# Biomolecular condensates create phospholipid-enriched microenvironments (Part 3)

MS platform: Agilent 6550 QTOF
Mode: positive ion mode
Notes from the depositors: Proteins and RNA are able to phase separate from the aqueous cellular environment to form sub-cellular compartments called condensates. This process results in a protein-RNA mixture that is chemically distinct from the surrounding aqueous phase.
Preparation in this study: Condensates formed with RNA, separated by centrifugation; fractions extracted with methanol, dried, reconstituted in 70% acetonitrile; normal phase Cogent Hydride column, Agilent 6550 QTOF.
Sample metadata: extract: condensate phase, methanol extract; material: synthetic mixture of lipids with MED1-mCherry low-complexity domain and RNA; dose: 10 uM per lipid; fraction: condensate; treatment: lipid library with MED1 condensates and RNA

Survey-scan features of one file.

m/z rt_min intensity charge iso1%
121.051 18.73 1.2e4 - -
269.211 18.73 7.0e3 - -
198.160 18.73 6.8e3 - -
275.175 18.73 5.8e3 - -
354.237 18.73 3.5e3 - -
197.154 18.73 3.1e3 - -
237.184 18.73 2.9e3 - -
190.108 18.73 2.7e3 - -
340.082 18.75 3.8e3 - -
111.091 18.75 3.3e3 - -
371.202 18.75 3.0e3 - -
259.193 18.75 3.0e3 - -
427.353 18.75 3.0e3 - -
243.162 18.75 2.8e3 - -
427.286 18.75 2.7e3 - -
212.175 18.75 2.5e3 - -
457.358 18.75 1.8e3 - -
309.041 18.77 1.4e4 - -
301.213 18.77 6.1e3 - -
381.239 18.77 5.6e3 - -
385.132 18.77 4.5e3 - -
95.086 18.77 3.9e3 - -
429.369 18.77 3.5e3 - -
215.165 18.77 3.3e3 - -
342.301 18.77 3.3e3 - -
109.101 18.77 3.2e3 - -
265.253 18.77 3.0e3 - -
139.094 18.77 3.0e3 - -
249.221 18.77 2.7e3 - -
362.946 18.77 2.5e3 - -
399.250 18.78 6.2e3 - -
304.900 18.78 5.6e3 - -
252.241 18.78 3.5e3 - -
296.106 18.78 2.8e3 - -
369.340 18.78 2.6e3 - -
183.138 18.78 2.5e3 - -
344.208 18.78 2.4e3 - -
260.186 18.78 2.3e3 - -
163.040 18.78 2.3e3 - -
279.160 18.80 1.3e4 - -
